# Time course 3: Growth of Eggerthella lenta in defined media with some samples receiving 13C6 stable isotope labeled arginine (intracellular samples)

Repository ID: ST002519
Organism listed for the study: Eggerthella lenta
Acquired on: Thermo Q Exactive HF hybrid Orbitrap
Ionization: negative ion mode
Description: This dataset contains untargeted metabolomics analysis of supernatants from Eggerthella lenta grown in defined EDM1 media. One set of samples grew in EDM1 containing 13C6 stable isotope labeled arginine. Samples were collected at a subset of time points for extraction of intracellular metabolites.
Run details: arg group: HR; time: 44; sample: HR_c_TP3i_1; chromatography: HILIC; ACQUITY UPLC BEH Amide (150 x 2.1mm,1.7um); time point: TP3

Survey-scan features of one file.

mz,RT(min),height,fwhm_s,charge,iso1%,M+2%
292.9061,1.28,1.7e4,5,-,-,-
270.2078,1.29,1.1e5,3,-,-,-
200.1295,1.29,3.0e4,4,-,-,-
103.9765,1.29,2.9e4,3,-,-,-
237.9032,1.29,2.4e4,4,-,-,-
171.0663,1.31,1.6e5,5,-,-,-
145.0870,1.31,1.6e5,5,-,-,-
90.9884,1.31,4.9e4,15,-,-,-
430.8631,1.31,3.1e4,7,-,-,-
434.8447,1.31,3.0e4,11,-,-,-
335.8356,1.32,6.0e4,9,-,-,-
297.9248,1.32,5.3e4,9,-,-,-
342.8968,1.32,4.2e4,5,-,-,-
256.1920,1.32,4.1e4,4,-,-,-
273.8277,1.32,3.9e4,4,-,-,-
263.8821,1.32,3.8e4,10,-,-,-
288.9004,1.33,2.1e5,5,-,-,-
309.9011,1.33,1.7e5,3,-,-,-
238.8584,1.33,1.7e5,10,-,-,-
401.8857,1.33,1.2e5,3,-,-,-
333.8387,1.33,1.2e5,8,-,-,-
297.1531,1.33,9.5e4,5,-,-,-
115.0400,1.33,9.4e4,6,-,-,-
241.9137,1.33,9.2e4,9,-,-,-
341.8983,1.33,8.3e4,4,-,-,-
417.8549,1.33,8.2e4,7,-,-,-
212.9110,1.33,7.7e4,4,-,-,-
411.8551,1.33,6.3e4,5,-,-,-
485.8423,1.33,5.4e4,4,-,-,-
152.9781,1.33,5.1e4,3,-,-,-
314.8795,1.33,5.0e4,4,-,-,-
255.9294,1.33,4.5e4,9,-,-,-
347.8897,1.33,4.2e4,4,-,-,-
101.9338,1.33,3.9e4,8,-,-,-
377.0341,1.33,3.7e4,12,-,-,-
404.8466,1.33,3.7e4,7,-,-,-
236.9296,1.33,3.5e4,8,-,-,-
231.8848,1.33,3.3e4,3,-,-,-
185.8960,1.33,2.9e4,20,-,-,-
328.9044,1.33,2.7e4,5,-,-,-
271.0161,1.33,2.7e4,6,-,-,-
405.0292,1.33,2.7e4,7,-,-,-
493.8198,1.33,2.6e4,15,-,-,-
407.1693,1.33,2.6e4,6,-,-,-
317.9300,1.33,2.5e4,7,-,-,-
98.9392,1.33,2.4e4,7,-,-,-
214.9262,1.33,2.4e4,6,-,-,-
217.1083,1.33,2.4e4,7,-,-,-
413.8518,1.33,2.3e4,5,-,-,-
232.7641,1.33,2.2e4,18,-,-,-
360.8576,1.33,2.0e4,7,-,-,-
367.9066,1.34,2.0e5,6,1,24,-
393.8940,1.34,2.0e5,3,-,-,-
264.9346,1.34,1.8e5,3,-,-,-
212.8816,1.34,1.7e5,7,-,-,-
154.9738,1.34,1.2e5,3,-,-,-
398.8866,1.34,1.1e5,3,-,-,-
388.1069,1.34,6.7e4,2,-,-,-
195.8109,1.34,5.8e4,3,-,-,-
102.9335,1.34,5.3e4,4,-,-,-
157.0506,1.34,4.9e4,5,-,-,-
197.8082,1.34,4.5e4,5,-,-,-
260.9164,1.34,3.8e4,8,-,-,-
303.9140,1.34,3.7e4,5,-,-,-
275.8242,1.34,2.9e4,5,-,-,-
351.8436,1.34,2.9e4,5,-,-,-
281.1430,1.34,2.6e4,5,-,-,-
239.1291,1.34,2.5e4,9,-,-,-
213.0733,1.34,2.3e4,5,-,-,-
240.8555,1.35,9.9e4,10,-,-,-
112.6479,1.35,7.0e4,5,-,-,-
180.9731,1.35,5.5e4,6,-,-,-
146.9416,1.35,2.8e4,15,-,-,-
407.8263,1.35,1.9e4,8,-,-,-
141.0710,1.36,2.4e4,5,-,-,-
111.0201,1.37,1.6e5,64,-,-,-
175.9814,1.37,4.4e4,4,-,-,-
202.9981,1.37,4.2e4,5,-,-,-
133.0506,1.37,2.0e4,3,-,-,-
197.9633,1.39,1.9e5,12,-,-,-
183.8981,1.39,4.4e4,21,-,-,-
91.0051,1.39,3.2e4,10,-,-,-
103.9766,1.39,2.5e4,4,-,-,-
286.0335,1.39,2.4e4,4,-,-,-
157.8719,1.39,1.9e4,21,-,-,-
167.0713,1.39,1.7e4,6,-,-,-
237.9032,1.39,1.6e4,6,-,-,-
257.8570,1.39,1.6e4,9,-,-,-
112.9653,1.40,1.3e5,7,-,-,-
236.0964,1.41,3.6e4,7,-,-,-
212.0216,1.41,2.4e4,5,-,-,-
190.8829,1.41,2.0e4,6,-,-,-
257.1399,1.42,2.6e4,3,-,-,-
201.0770,1.42,2.2e4,5,-,-,-
102.9336,1.42,1.9e4,37,-,-,-
138.0197,1.42,1.9e4,9,-,-,-
112.0405,1.42,1.8e4,12,-,-,-
215.9821,1.42,1.5e4,11,-,-,-
229.1084,1.42,1.5e4,3,-,-,-
185.0933,1.42,1.4e4,8,-,-,-
287.0226,1.43,9.6e4,2,-,-,-
155.8742,1.43,3.5e4,9,-,-,-
129.9364,1.43,2.5e4,8,-,-,-
261.8926,1.43,2.2e4,4,-,-,-
118.0299,1.43,1.7e4,38,-,-,-
163.9082,1.43,1.7e4,15,-,-,-
347.8725,1.43,1.6e4,36,-,-,-
101.9410,1.43,1.4e4,12,-,-,-
127.0149,1.43,1.4e4,23,-,-,-
150.9345,1.43,1.3e4,38,-,-,-
227.8946,1.43,1.3e4,8,-,-,-
172.0405,1.45,1.1e5,6,-,-,-
117.0557,1.45,6.1e4,4,-,-,-
203.9369,1.45,4.7e4,7,-,-,-
208.0617,1.45,4.4e4,3,-,-,-
185.9476,1.45,3.1e4,24,-,-,-
163.0249,1.45,2.8e4,4,-,-,-
321.8725,1.45,2.0e4,35,-,-,-
161.0457,1.45,1.9e4,18,-,-,-
196.9220,1.45,1.8e4,37,-,-,-
187.8888,1.45,1.5e4,37,-,-,-
163.8975,1.45,1.4e4,10,-,-,-
117.9191,1.45,1.4e4,14,-,-,-
152.9864,1.46,1.5e5,7,-,-,-
349.8675,1.46,1.4e5,39,1,14,-
127.0401,1.46,5.8e4,5,-,-,-
318.0445,1.46,4.6e4,6,-,-,-
221.9030,1.46,3.1e4,38,-,-,-
199.0977,1.46,2.9e4,7,-,-,-
360.8815,1.46,2.3e4,32,-,-,-
114.0196,1.46,2.3e4,11,-,-,-
217.8657,1.46,2.1e4,38,-,-,-
408.8239,1.46,1.9e4,13,-,-,-
204.0515,1.46,1.7e4,6,-,-,-
92.9200,1.46,1.7e4,9,-,-,-
218.9737,1.46,1.6e4,3,-,-,-
101.9520,1.46,1.6e4,30,-,-,-
172.9580,1.46,1.6e4,30,-,-,-
90.9989,1.46,1.5e4,15,-,-,-
119.9761,1.46,1.5e4,6,-,-,-
391.8717,1.46,1.5e4,28,-,-,-
112.0041,1.46,1.4e4,16,-,-,-
156.0303,1.46,1.3e4,11,-,-,-
231.8705,1.47,2.0e4,6,-,-,-
143.0350,1.48,2.1e4,13,-,-,-
243.1239,1.48,2.0e4,6,-,-,-
200.1293,1.49,2.1e5,3,-,-,-
157.0506,1.49,7.6e4,4,-,-,-
215.8686,1.49,3.5e4,74,-,-,-
138.8602,1.49,2.7e4,41,-,-,-
334.8639,1.49,2.6e4,27,-,-,-
207.8370,1.49,1.8e4,26,-,-,-
128.8781,1.49,1.7e4,31,-,-,-
193.0620,1.49,1.6e4,7,-,-,-
240.0282,1.49,1.5e4,4,-,-,-
267.0473,1.50,4.7e4,6,-,-,-
172.0253,1.50,2.7e4,6,-,-,-
154.0146,1.50,2.1e4,6,-,-,-
205.8399,1.50,1.8e4,24,-,-,-
144.0303,1.50,1.8e4,4,-,-,-
124.0040,1.50,1.3e4,4,-,-,-
182.0460,1.52,8.3e4,4,-,-,-
327.9764,1.52,2.4e4,3,-,-,-
205.0354,1.53,4.7e4,4,-,-,-
179.0351,1.53,2.8e4,6,-,-,-
319.0287,1.53,2.2e4,7,-,-,-
112.9810,1.53,2.2e4,4,-,-,-
231.9182,1.53,2.0e4,30,-,-,-
158.8468,1.53,1.6e4,25,-,-,-
130.0509,1.54,1.2e5,5,-,-,-
145.0871,1.54,1.0e5,7,-,-,-
216.9806,1.54,9.0e4,3,-,-,-
339.8385,1.54,6.7e4,36,-,-,-
185.0821,1.54,5.0e4,5,-,-,-
91.0204,1.54,4.5e4,7,-,-,-
95.0252,1.54,3.7e4,6,-,-,-
190.9792,1.54,3.6e4,9,-,-,-
103.9202,1.54,3.5e4,12,-,-,-
268.0313,1.54,2.9e4,7,-,-,-
146.9728,1.54,2.9e4,9,-,-,-
231.9994,1.54,2.6e4,3,-,-,-
108.9356,1.54,2.2e4,48,-,-,-
256.1559,1.54,2.2e4,5,-,-,-
143.0714,1.54,2.1e4,4,-,-,-
93.0346,1.54,1.8e4,10,-,-,-
126.0197,1.54,1.5e4,14,-,-,-
100.9050,1.54,1.4e4,12,-,-,-
195.8947,1.54,1.4e4,33,-,-,-
129.0558,1.55,1.3e5,6,-,-,-
98.9492,1.55,5.2e4,37,-,-,-
231.8655,1.55,2.6e4,35,-,-,-
317.8306,1.55,2.5e4,29,-,-,-
214.8241,1.55,1.8e4,12,-,-,-
138.9069,1.55,1.6e4,36,-,-,-
143.9521,1.55,1.5e4,36,-,-,-
270.9430,1.55,1.5e4,15,-,-,-
136.8632,1.56,1.5e5,40,-,-,-
101.0245,1.56,9.9e4,4,-,-,-
159.8868,1.56,5.4e4,55,-,-,-
273.0069,1.56,4.7e4,3,-,-,-
